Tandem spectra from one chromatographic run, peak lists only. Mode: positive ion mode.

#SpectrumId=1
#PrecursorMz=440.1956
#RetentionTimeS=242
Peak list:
87.0913 [0.03]
89.0406 [0.03]
122.1045 [0.04]
126.0871 [0.05]
130.0657 [0.04]
145.0298 [0.34]
147.0191 [0.04]
152.0755 [0.04]
177.0560 [1.00]
178.0607 [0.07]
234.0644 [0.05]
251.1250 [0.03]
267.1281 [0.04]
276.0480 [0.07]
283.2589 [0.03]
290.0954 [0.03]
291.1365 [0.03]
292.1457 [0.04]
293.0762 [0.04]
297.1661 [0.03]
299.2620 [0.03]
307.0968 [0.05]
308.0724 [0.04]
319.0569 [0.06]
322.0084 [0.03]
323.0948 [0.03]
351.0818 [0.10]
352.0912 [0.08]
353.1790 [0.03]
356.2495 [0.04]
366.2166 [0.06]
372.0894 [0.03]
403.3096 [0.03]
413.2035 [0.05]
421.1306 [0.03]
433.0487 [0.04]
//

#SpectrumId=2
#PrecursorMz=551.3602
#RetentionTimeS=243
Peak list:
126.0900 [0.02]
225.1405 [0.05]
226.1443 [0.04]
227.1526 [0.03]
228.1633 [0.04]
241.1692 [0.05]
271.1451 [0.03]
272.1555 [0.02]
299.1767 [0.45]
300.1833 [0.62]
301.1919 [0.29]
302.1957 [0.07]
424.2602 [0.07]
425.2686 [0.11]
426.2750 [0.29]
427.2760 [0.05]
548.3881 [0.02]
549.3435 [1.00]
551.3582 [0.73]
//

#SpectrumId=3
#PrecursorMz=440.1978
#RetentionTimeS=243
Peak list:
117.0389 [0.09]
129.1049 [0.05]
133.0988 [0.05]
145.0312 [0.15]
145.1091 [0.05]
149.0592 [0.07]
153.0889 [0.06]
177.0271 [0.15]
177.0553 [1.00]
180.0535 [0.05]
184.1439 [0.06]
190.9955 [0.05]
194.1189 [0.05]
202.0516 [0.05]
245.0686 [0.08]
276.0173 [0.07]
279.2203 [0.05]
284.1310 [0.06]
286.1616 [0.05]
287.0597 [0.05]
291.1350 [0.05]
308.1057 [0.09]
317.1550 [0.05]
323.0871 [0.10]
325.1002 [0.05]
334.2402 [0.06]
345.1141 [0.08]
351.0844 [0.26]
380.2014 [0.06]
384.9429 [0.06]
390.1206 [0.05]
398.1443 [0.06]
423.2636 [0.06]
429.6732 [0.06]
438.1314 [0.07]
438.2966 [0.09]
//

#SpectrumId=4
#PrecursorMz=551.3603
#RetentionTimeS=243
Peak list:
122.0967 [0.03]
166.0837 [0.02]
177.0564 [0.03]
180.0998 [0.02]
213.1404 [0.02]
227.1531 [0.06]
228.1633 [0.02]
229.1534 [0.02]
240.1585 [0.02]
241.1437 [0.02]
241.1702 [0.04]
271.1455 [0.03]
272.1592 [0.02]
281.1670 [0.02]
284.1658 [0.02]
299.1770 [0.23]
300.1827 [0.40]
301.1914 [0.33]
302.1954 [0.07]
336.3120 [0.02]
360.1101 [0.02]
399.9509 [0.02]
411.2257 [0.02]
424.2596 [0.04]
425.2686 [0.08]
426.2763 [0.38]
427.2799 [0.09]
428.2922 [0.02]
487.0365 [0.02]
527.1763 [0.02]
545.2076 [0.04]
548.3315 [0.02]
548.3804 [0.04]
549.1833 [0.04]
549.3440 [0.65]
551.3606 [1.00]
//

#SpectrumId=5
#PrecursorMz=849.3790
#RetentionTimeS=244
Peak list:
147.0446 [0.19]
152.9776 [0.10]
177.0557 [1.00]
178.0611 [0.15]
235.1537 [0.14]
261.1245 [0.11]
265.1561 [0.23]
291.1335 [0.11]
293.0765 [0.11]
308.0731 [0.10]
308.0988 [0.13]
323.0910 [0.12]
325.1094 [0.34]
346.0509 [0.11]
351.0892 [0.17]
377.1157 [0.09]
387.2084 [0.10]
413.2009 [0.10]
415.1381 [0.09]
418.2077 [0.09]
439.1942 [0.11]
460.7671 [0.09]
468.2447 [0.11]
494.7088 [0.12]
502.8771 [0.10]
548.1731 [0.09]
595.3718 [0.12]
620.1798 [0.08]
654.0099 [0.11]
657.4041 [0.08]
667.2104 [0.10]
678.7848 [0.13]
716.3095 [0.08]
748.1843 [0.08]
785.1931 [0.10]
849.3723 [0.71]
//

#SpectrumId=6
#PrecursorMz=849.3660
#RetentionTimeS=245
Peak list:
147.0466 [0.39]
177.0538 [0.74]
235.1345 [0.09]
261.1229 [0.23]
265.0833 [0.11]
265.1563 [0.10]
282.0466 [0.08]
291.1359 [0.36]
292.1270 [0.09]
293.0848 [0.09]
293.1514 [0.08]
307.0963 [0.17]
310.0954 [0.11]
325.1080 [0.26]
349.1510 [0.09]
351.0839 [0.28]
401.0826 [0.08]
414.2131 [0.08]
439.1864 [0.17]
440.1910 [0.11]
442.1622 [0.08]
464.5320 [0.09]
553.3175 [0.09]
559.2761 [0.10]
593.3247 [0.09]
604.7922 [0.10]
606.3557 [0.09]
667.7273 [0.09]
676.8695 [0.09]
703.3414 [0.17]
754.1875 [0.08]
763.4290 [0.08]
829.2987 [0.12]
832.6578 [0.10]
845.0795 [0.12]
849.3714 [1.00]
//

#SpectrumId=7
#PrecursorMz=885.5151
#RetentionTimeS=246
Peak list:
147.0470 [0.12]
176.0438 [0.07]
177.0557 [0.32]
178.0624 [0.12]
285.1474 [0.07]
286.1360 [0.08]
291.1356 [0.15]
325.1493 [0.08]
331.1319 [0.07]
340.9627 [0.08]
343.1664 [0.34]
344.1694 [0.20]
352.0942 [0.08]
353.0993 [0.08]
382.1284 [0.08]
448.0986 [0.07]
466.2333 [0.15]
510.2739 [0.11]
516.5449 [0.07]
591.3144 [0.07]
595.3558 [0.14]
635.3325 [0.27]
642.1748 [0.10]
645.1094 [0.08]
682.5789 [0.08]
705.3350 [0.07]
722.1556 [0.07]
760.4322 [0.24]
761.4312 [0.09]
762.4163 [0.10]
809.4315 [0.07]
825.8662 [0.07]
827.4293 [0.10]
881.0862 [0.07]
882.4033 [0.18]
885.5096 [1.00]
//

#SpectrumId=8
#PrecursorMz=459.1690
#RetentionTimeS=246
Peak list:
111.0507 [0.09]
113.0625 [0.11]
151.0493 [0.10]
161.1276 [0.11]
163.1494 [0.08]
177.0566 [0.30]
180.1032 [0.13]
190.1265 [0.13]
216.1521 [0.10]
222.0409 [0.09]
242.0289 [0.09]
253.0058 [0.10]
253.0305 [0.09]
254.1435 [0.08]
267.0635 [0.09]
277.1089 [0.10]
313.1716 [0.09]
320.0704 [0.08]
321.1167 [0.08]
327.0774 [0.10]
337.1058 [0.10]
338.1172 [0.09]
343.1258 [0.15]
364.0411 [0.08]
371.3172 [0.08]
373.9699 [0.14]
391.1180 [0.08]
411.0330 [0.10]
427.9433 [0.09]
441.2332 [0.09]
449.2481 [0.11]
450.1784 [0.10]
451.2284 [0.09]
452.1880 [0.09]
455.0262 [0.08]
459.1715 [1.00]
//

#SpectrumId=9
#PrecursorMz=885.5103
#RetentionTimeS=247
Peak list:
145.0288 [0.04]
168.1020 [0.03]
177.0546 [0.06]
178.0608 [0.09]
244.1244 [0.03]
271.0863 [0.05]
343.1624 [0.14]
376.1994 [0.04]
440.1882 [0.04]
444.1600 [0.03]
468.2458 [0.03]
469.2618 [0.06]
493.2104 [0.04]
499.2853 [0.04]
509.2697 [0.04]
510.2570 [0.08]
561.3090 [0.04]
591.3155 [0.04]
623.7748 [0.03]
635.3422 [0.16]
636.3440 [0.07]
637.3530 [0.05]
731.3267 [0.04]
754.6755 [0.03]
755.3708 [0.04]
760.4387 [0.12]
761.4131 [0.07]
762.4340 [0.04]
815.4651 [0.03]
881.3807 [0.05]
881.4648 [0.06]
881.8687 [0.03]
882.3862 [0.08]
883.3583 [0.04]
883.4928 [0.10]
885.5123 [1.00]
//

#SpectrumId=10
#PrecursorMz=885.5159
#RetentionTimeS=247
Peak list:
177.0585 [0.10]
262.0524 [0.03]
265.1603 [0.03]
267.1310 [0.03]
301.1617 [0.04]
307.0921 [0.03]
343.1376 [0.04]
343.1704 [0.22]
344.1692 [0.04]
355.1125 [0.03]
365.6788 [0.03]
397.0515 [0.04]
400.7011 [0.03]
420.1355 [0.03]
429.4255 [0.03]
466.0802 [0.03]
469.2552 [0.03]
506.0796 [0.04]
510.2673 [0.09]
511.2657 [0.04]
520.9594 [0.04]
591.3268 [0.05]
591.3690 [0.03]
635.3397 [0.30]
636.1910 [0.04]
636.3470 [0.11]
637.3669 [0.04]
686.4062 [0.04]
688.9418 [0.03]
760.4310 [0.32]
761.4259 [0.15]
763.4285 [0.04]
764.5679 [0.03]
851.2427 [0.05]
883.4877 [0.12]
885.5156 [1.00]
//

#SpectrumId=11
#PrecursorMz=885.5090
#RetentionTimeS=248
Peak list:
137.0598 [0.03]
145.0300 [0.03]
178.0579 [0.05]
301.1695 [0.03]
331.1074 [0.03]
338.0868 [0.03]
343.1657 [0.25]
344.1700 [0.12]
352.0960 [0.03]
378.2215 [0.04]
442.1607 [0.03]
467.0797 [0.03]
468.2426 [0.04]
508.2433 [0.04]
510.2587 [0.11]
526.9910 [0.03]
565.0928 [0.03]
591.3080 [0.07]
594.1156 [0.03]
617.3338 [0.03]
635.3458 [0.35]
636.3489 [0.06]
637.2820 [0.03]
640.3118 [0.03]
663.2223 [0.03]
701.6688 [0.03]
706.3359 [0.03]
740.8250 [0.03]
760.4235 [0.21]
761.4253 [0.15]
762.0228 [0.03]
881.3932 [0.04]
882.4007 [0.04]
883.3589 [0.03]
883.4923 [0.06]
885.5096 [1.00]
//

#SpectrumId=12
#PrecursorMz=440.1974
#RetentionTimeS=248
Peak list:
117.0358 [0.03]
126.0927 [0.02]
137.0624 [0.03]
145.0298 [0.26]
146.0352 [0.06]
149.0589 [0.05]
175.0392 [0.03]
177.0560 [1.00]
178.0574 [0.09]
283.1483 [0.03]
308.0685 [0.12]
309.0815 [0.03]
325.1046 [0.05]
351.0857 [0.04]
422.1652 [0.09]
423.1584 [0.02]
440.1927 [0.03]
//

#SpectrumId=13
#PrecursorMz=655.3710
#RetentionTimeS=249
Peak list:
150.0914 [0.51]
166.0869 [0.20]
168.1039 [0.68]
177.0562 [0.20]
205.0198 [0.08]
229.1336 [0.12]
231.1506 [0.21]
233.1651 [0.10]
270.9483 [0.08]
273.1589 [0.41]
274.1631 [0.09]
275.1384 [0.14]
275.1801 [0.31]
276.1641 [0.09]
291.1688 [1.00]
292.1389 [0.16]
292.1714 [0.24]
293.1870 [0.37]
295.1942 [0.09]
317.1469 [0.10]
347.1396 [0.09]
355.0755 [0.08]
441.0057 [0.08]
441.1133 [0.08]
515.2036 [0.10]
528.2737 [0.08]
609.3163 [0.43]
610.3372 [0.10]
611.3453 [0.10]
617.3377 [0.11]
635.2822 [0.09]
652.0997 [0.12]
652.3549 [0.09]
653.2376 [0.16]
653.3228 [0.10]
655.3700 [0.24]
//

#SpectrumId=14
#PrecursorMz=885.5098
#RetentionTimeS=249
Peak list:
126.0919 [0.04]
177.0541 [0.05]
177.9886 [0.04]
183.1024 [0.03]
223.1792 [0.03]
286.1420 [0.03]
317.1514 [0.02]
325.1418 [0.03]
343.1684 [0.20]
344.1727 [0.12]
345.1797 [0.05]
359.1610 [0.03]
466.2297 [0.04]
467.2308 [0.05]
468.2415 [0.03]
484.2794 [0.03]
504.3904 [0.04]
508.2386 [0.06]
510.2635 [0.09]
561.3051 [0.04]
634.0798 [0.03]
635.3386 [0.26]
636.3527 [0.05]
668.0037 [0.02]
705.3477 [0.03]
738.3685 [0.05]
747.9503 [0.03]
751.0837 [0.03]
760.4354 [0.27]
761.4256 [0.13]
762.4431 [0.08]
881.3995 [0.06]
882.4696 [0.06]
883.4039 [0.05]
883.4973 [0.18]
885.5112 [1.00]
//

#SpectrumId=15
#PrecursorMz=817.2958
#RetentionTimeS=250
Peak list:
117.0314 [0.10]
145.0275 [0.19]
147.0458 [0.20]
148.0500 [0.08]
177.0555 [0.28]
178.0553 [0.08]
182.0944 [0.08]
190.0713 [0.07]
211.1184 [0.05]
264.1427 [0.09]
277.2179 [0.05]
291.1197 [0.09]
313.1461 [0.07]
329.1009 [0.06]
336.0946 [0.06]
355.0948 [0.05]
357.1608 [0.06]
363.1553 [0.05]
367.1172 [0.11]
439.1917 [0.08]
441.2245 [0.06]
493.0913 [0.05]
558.6141 [0.05]
587.1906 [0.06]
610.2288 [0.05]
631.2672 [0.12]
632.2510 [0.05]
637.2805 [0.05]
644.2837 [0.05]
653.2419 [0.07]
689.3306 [0.05]
694.8605 [0.05]
814.3365 [0.08]
814.3705 [0.09]
815.3192 [0.08]
817.2954 [1.00]
//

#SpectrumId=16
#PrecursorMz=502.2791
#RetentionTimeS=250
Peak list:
97.0684 [0.09]
116.0760 [0.09]
121.1078 [0.13]
124.0784 [0.09]
136.1211 [0.12]
146.0612 [0.09]
151.0200 [0.09]
158.9320 [0.09]
171.1147 [0.11]
173.0780 [0.08]
173.1249 [0.11]
181.1004 [0.09]
195.0067 [0.11]
215.0995 [0.09]
221.0934 [0.08]
225.1074 [0.10]
240.0622 [0.10]
277.2208 [1.00]
278.2192 [0.16]
294.1237 [0.10]
296.9796 [0.09]
329.2000 [0.09]
367.0285 [0.13]
380.0816 [0.08]
415.1600 [0.09]
425.1909 [0.08]
428.1963 [0.10]
431.1526 [0.11]
457.5051 [0.09]
460.1737 [0.11]
464.3190 [0.09]
471.0822 [0.10]
483.2662 [0.09]
485.3398 [0.10]
490.3813 [0.09]
490.7025 [0.09]
//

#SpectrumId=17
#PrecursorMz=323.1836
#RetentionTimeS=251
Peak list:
85.0277 [0.05]
104.0540 [0.06]
118.0718 [0.06]
162.1263 [0.05]
171.1184 [0.06]
179.1460 [0.04]
188.0447 [0.05]
194.0491 [0.05]
195.1035 [0.05]
207.1741 [0.04]
212.1172 [0.07]
221.0668 [0.06]
221.1322 [0.06]
222.1140 [0.07]
232.9306 [0.05]
236.1069 [0.07]
247.0329 [0.09]
254.0603 [0.08]
256.0533 [0.05]
263.2294 [0.04]
270.1054 [0.05]
285.1119 [0.05]
291.0995 [0.08]
295.1382 [0.06]
295.2540 [0.08]
300.0479 [0.07]
301.1171 [0.05]
303.1057 [0.05]
306.9270 [0.05]
307.1722 [0.06]
308.1826 [0.06]
309.0903 [0.07]
314.8309 [0.09]
323.1862 [1.00]
//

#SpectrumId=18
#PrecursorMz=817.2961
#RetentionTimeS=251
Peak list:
86.1012 [0.10]
147.0447 [0.23]
177.0558 [0.50]
209.0971 [0.06]
234.0811 [0.06]
296.0229 [0.09]
335.0928 [0.11]
339.1225 [0.08]
357.1650 [0.10]
367.1192 [0.10]
368.0444 [0.06]
389.0362 [0.07]
408.2108 [0.06]
455.2281 [0.11]
479.9772 [0.06]
525.0917 [0.06]
528.4744 [0.07]
560.0455 [0.06]
565.1351 [0.06]
565.3245 [0.07]
621.2173 [0.07]
624.2739 [0.06]
653.2509 [0.20]
654.2411 [0.08]
661.2437 [0.07]
663.2557 [0.07]
681.0942 [0.07]
690.1871 [0.06]
728.7958 [0.08]
756.7629 [0.06]
773.3076 [0.06]
786.5234 [0.06]
813.3293 [0.19]
814.3348 [0.18]
815.3411 [0.07]
817.2968 [1.00]
//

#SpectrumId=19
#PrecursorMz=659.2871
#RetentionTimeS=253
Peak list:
107.0840 [0.12]
109.0991 [0.10]
145.0288 [0.31]
176.8416 [0.12]
177.0556 [1.00]
179.0676 [0.15]
180.0685 [0.10]
213.0751 [0.10]
224.1309 [0.17]
245.2172 [0.10]
248.0000 [0.13]
265.1508 [0.10]
291.0909 [0.11]
291.1404 [0.26]
292.1386 [0.13]
293.0793 [0.14]
299.1263 [0.10]
323.0514 [0.17]
323.0891 [0.24]
328.0677 [0.12]
352.1326 [0.10]
389.1622 [0.10]
393.1211 [0.13]
434.0688 [0.16]
437.1820 [0.12]
447.3419 [0.16]
501.1838 [0.12]
510.1580 [0.12]
554.1128 [0.10]
561.6575 [0.12]
593.2496 [0.11]
614.2485 [0.12]
615.2328 [0.21]
647.6805 [0.13]
653.5694 [0.10]
659.2828 [0.37]
//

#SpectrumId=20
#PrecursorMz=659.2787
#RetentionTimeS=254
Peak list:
100.0878 [0.09]
117.0310 [0.14]
145.0273 [0.16]
177.0314 [0.10]
177.0558 [1.00]
178.0576 [0.12]
202.0218 [0.07]
231.1548 [0.08]
265.1577 [0.07]
267.1708 [0.08]
287.2480 [0.08]
291.1278 [0.13]
299.1604 [0.09]
311.1753 [0.08]
311.6842 [0.10]
315.1452 [0.08]
323.0948 [0.10]
325.1088 [0.16]
326.1201 [0.08]
345.0752 [0.07]
356.3348 [0.08]
373.1469 [0.07]
412.1226 [0.08]
439.1908 [0.08]
458.6552 [0.07]
466.1782 [0.08]
480.7972 [0.10]
498.9617 [0.09]
509.2204 [0.08]
530.9839 [0.10]
531.2950 [0.08]
532.2541 [0.08]
556.2738 [0.12]
573.5809 [0.10]
592.6407 [0.08]
615.2432 [0.10]
//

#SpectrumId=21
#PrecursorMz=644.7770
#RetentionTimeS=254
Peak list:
117.0305 [0.09]
119.0492 [0.18]
123.0801 [0.10]
126.0918 [0.11]
145.0321 [0.17]
147.0442 [0.23]
168.1057 [0.12]
177.0550 [1.00]
201.0574 [0.15]
216.1720 [0.10]
217.1391 [0.11]
235.1351 [0.10]
238.0407 [0.11]
261.1198 [0.10]
264.1011 [0.10]
265.1013 [0.10]
277.1255 [0.11]
291.1412 [0.10]
298.1297 [0.10]
303.1663 [0.10]
323.0904 [0.31]
333.1994 [0.11]
335.1844 [0.10]
341.1489 [0.10]
427.2445 [0.09]
433.2553 [0.14]
470.3467 [0.10]
518.2097 [0.11]
541.1138 [0.10]
565.6175 [0.13]
567.2095 [0.11]
575.1874 [0.17]
583.6923 [0.10]
585.1994 [0.16]
622.2790 [0.11]
643.2697 [0.13]
//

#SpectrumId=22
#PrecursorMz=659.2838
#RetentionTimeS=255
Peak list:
117.0356 [0.04]
138.0791 [0.04]
145.0300 [0.12]
158.0498 [0.04]
159.0764 [0.04]
177.0553 [1.00]
178.0566 [0.12]
201.0558 [0.07]
256.1039 [0.04]
265.1557 [0.16]
267.1715 [0.06]
291.1065 [0.04]
291.1381 [0.09]
325.1016 [0.05]
384.1162 [0.04]
393.7438 [0.04]
411.1826 [0.05]
437.1054 [0.05]
439.1930 [0.05]
440.1963 [0.06]
441.2009 [0.05]
462.1057 [0.04]
497.0902 [0.04]
504.2927 [0.04]
534.2137 [0.04]
551.2562 [0.07]
572.7103 [0.05]
584.7537 [0.04]
595.3593 [0.07]
601.9189 [0.04]
615.2474 [0.05]
616.2302 [0.06]
616.2744 [0.06]
632.2583 [0.04]
657.3673 [0.04]
659.2794 [0.15]
//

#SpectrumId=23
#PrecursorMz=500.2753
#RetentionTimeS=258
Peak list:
87.0544 [0.08]
136.0788 [0.08]
155.0310 [0.10]
168.9413 [0.09]
178.0860 [0.08]
183.0849 [0.09]
210.0775 [0.09]
222.0989 [0.12]
229.1505 [0.09]
231.2050 [0.09]
238.0384 [0.13]
252.1150 [0.09]
255.1614 [0.09]
277.2180 [0.14]
279.1599 [0.09]
294.0345 [0.09]
303.1696 [0.22]
326.2060 [0.09]
327.1249 [0.09]
345.1420 [0.28]
346.0045 [0.10]
347.1514 [0.13]
358.6544 [0.08]
387.1464 [0.09]
397.1866 [0.09]
410.2040 [0.09]
410.2427 [0.18]
412.2400 [0.11]
429.8783 [0.11]
431.3107 [0.08]
449.2264 [0.10]
452.1255 [0.10]
476.6528 [0.08]
481.5020 [0.09]
497.2436 [0.09]
500.2705 [1.00]
//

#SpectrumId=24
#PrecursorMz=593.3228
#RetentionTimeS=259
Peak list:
95.0848 [0.07]
166.0873 [0.38]
178.0906 [0.09]
179.0900 [0.12]
180.1007 [0.25]
194.0792 [0.11]
225.1402 [0.09]
240.1236 [0.08]
272.1468 [0.09]
273.1076 [0.07]
273.1345 [0.08]
285.1609 [0.21]
301.1580 [0.14]
303.1782 [0.24]
305.1826 [0.10]
339.0334 [0.07]
343.1610 [0.12]
344.1734 [0.21]
345.1811 [1.00]
345.4029 [0.08]
346.1785 [0.30]
387.0004 [0.08]
408.2271 [0.14]
422.2486 [0.10]
467.2242 [0.09]
470.1405 [0.08]
470.2635 [0.94]
471.2689 [0.66]
472.2764 [0.10]
527.7862 [0.08]
534.3029 [0.07]
545.0021 [0.09]
547.3323 [0.11]
550.3408 [0.11]
562.7263 [0.08]
591.3341 [0.16]
//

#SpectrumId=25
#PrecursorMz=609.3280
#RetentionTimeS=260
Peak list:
120.0812 [0.09]
156.0450 [0.11]
168.1053 [0.25]
177.0500 [0.13]
178.1062 [0.09]
194.0871 [0.10]
217.1478 [0.09]
264.1470 [0.10]
275.0308 [0.15]
280.0725 [0.10]
287.0473 [0.11]
317.1529 [0.24]
331.1702 [0.33]
343.1689 [0.14]
382.0868 [0.09]
460.4823 [0.11]
461.2271 [0.11]
466.3665 [0.11]
468.2338 [0.10]
483.2491 [0.09]
484.2483 [0.61]
485.2504 [0.28]
486.2551 [0.16]
487.2560 [0.09]
512.6055 [0.11]
529.1848 [0.10]
537.9895 [0.09]
543.1793 [0.10]
549.0287 [0.09]
575.3332 [0.10]
583.7897 [0.11]
592.3253 [0.16]
606.4373 [0.24]
607.3049 [0.15]
607.7623 [0.10]
609.3349 [1.00]
//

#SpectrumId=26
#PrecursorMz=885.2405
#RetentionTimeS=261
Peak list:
126.0886 [0.09]
150.0668 [0.11]
168.9892 [0.10]
177.0538 [0.14]
178.0557 [0.14]
233.0460 [0.09]
250.1093 [0.10]
266.1125 [0.10]
303.1634 [0.13]
310.7487 [0.13]
313.1528 [0.10]
343.1694 [0.25]
395.1265 [0.11]
410.0429 [0.13]
420.1602 [0.11]
468.2511 [0.13]
593.3458 [0.11]
644.7142 [0.10]
649.0918 [0.10]
657.6780 [0.13]
686.5876 [0.11]
710.4543 [0.11]
749.4868 [0.10]
756.5792 [0.12]
758.4153 [0.10]
761.4401 [0.10]
770.8689 [0.14]
775.0253 [0.10]
792.5936 [0.10]
805.8770 [0.12]
824.1752 [0.10]
882.1929 [0.10]
882.4827 [0.13]
883.3880 [0.17]
883.4836 [0.11]
885.2423 [1.00]
//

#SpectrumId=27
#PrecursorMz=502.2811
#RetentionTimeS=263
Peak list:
85.0648 [0.04]
107.0876 [0.04]
117.0711 [0.04]
125.0984 [0.04]
126.0923 [0.07]
130.0723 [0.04]
135.0802 [0.05]
136.9906 [0.06]
137.0665 [0.04]
148.9919 [0.04]
161.1276 [0.06]
196.0725 [0.05]
208.0166 [0.04]
208.0523 [0.04]
210.0157 [0.04]
249.1057 [0.04]
277.2175 [1.00]
278.2204 [0.19]
287.2011 [0.05]
298.1309 [0.05]
314.2782 [0.05]
354.1612 [0.04]
385.1643 [0.05]
396.0340 [0.05]
403.1718 [0.04]
415.7054 [0.04]
445.1837 [0.04]
460.6930 [0.04]
463.2766 [0.04]
466.2687 [0.04]
470.0984 [0.04]
482.2467 [0.05]
484.2683 [0.06]
485.2765 [0.06]
500.2815 [0.07]
500.3342 [0.04]
//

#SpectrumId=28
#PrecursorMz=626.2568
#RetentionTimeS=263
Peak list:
137.0582 [0.05]
145.0297 [0.07]
147.0457 [0.32]
171.0064 [0.07]
177.0599 [0.58]
178.0638 [0.13]
245.9406 [0.11]
248.9808 [0.08]
282.9958 [0.06]
285.1398 [0.05]
290.9320 [0.05]
329.9612 [0.06]
331.9546 [0.13]
333.3669 [0.05]
334.9629 [0.05]
335.1950 [0.06]
351.9605 [0.11]
365.1179 [0.05]
453.2278 [0.05]
468.2074 [0.06]
478.9832 [0.05]
493.2545 [0.05]
502.7334 [0.08]
541.0075 [0.07]
561.1119 [0.06]
563.2788 [0.08]
593.3101 [0.06]
593.9692 [0.05]
605.2845 [0.07]
617.2513 [0.07]
622.0415 [0.08]
623.0325 [1.00]
623.3269 [0.06]
623.6327 [0.07]
624.0289 [0.27]
624.4058 [0.06]
//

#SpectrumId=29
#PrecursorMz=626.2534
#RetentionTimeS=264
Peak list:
119.0496 [0.03]
126.0929 [0.04]
145.0306 [0.10]
147.0442 [0.35]
148.0467 [0.04]
177.0557 [0.29]
178.0578 [0.05]
206.9704 [0.04]
245.9352 [0.05]
247.1173 [0.07]
247.9342 [0.05]
263.1417 [0.04]
265.1606 [0.07]
266.1537 [0.04]
291.1403 [0.06]
310.9590 [0.03]
351.1818 [0.03]
351.9599 [0.04]
365.1109 [0.05]
395.9747 [0.04]
413.9840 [0.04]
440.1931 [0.05]
441.2001 [0.04]
446.6861 [0.04]
462.2043 [0.03]
479.0029 [0.06]
483.6973 [0.03]
516.1315 [0.04]
540.0051 [0.04]
560.0070 [0.03]
611.0859 [0.03]
622.0323 [0.08]
622.9410 [0.05]
623.0312 [1.00]
623.3923 [0.06]
624.0366 [0.27]
//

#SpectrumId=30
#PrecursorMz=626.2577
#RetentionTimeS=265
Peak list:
119.0474 [0.06]
147.0444 [0.18]
165.0139 [0.07]
177.0547 [0.36]
182.1628 [0.05]
192.0342 [0.05]
245.1084 [0.06]
246.9244 [0.08]
271.0045 [0.09]
291.1329 [0.05]
292.1199 [0.06]
301.1479 [0.07]
316.0974 [0.05]
368.0952 [0.05]
377.1110 [0.06]
393.9632 [0.07]
396.6648 [0.05]
399.8629 [0.05]
411.1591 [0.07]
416.1547 [0.05]
440.2084 [0.05]
468.2472 [0.08]
476.9714 [0.05]
478.7663 [0.07]
498.6908 [0.07]
527.2960 [0.07]
541.0046 [0.05]
551.1763 [0.05]
559.0250 [0.09]
582.1611 [0.05]
593.3433 [0.07]
618.3394 [0.06]
622.0189 [0.09]
623.0350 [1.00]
623.3372 [0.06]
624.0371 [0.29]
//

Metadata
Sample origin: Homo sapiens
Instrument: impact
Preparation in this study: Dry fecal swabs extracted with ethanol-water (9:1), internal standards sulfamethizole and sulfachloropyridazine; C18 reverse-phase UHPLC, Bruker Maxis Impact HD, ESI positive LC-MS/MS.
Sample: clinical group: healthy; extract: ethanol-water (9:1); time: day 0; material: feces; method: C18 reverse phase, ESI positive, Maxis Impact HD
Dataset: Malawi Legume Study
MassIVE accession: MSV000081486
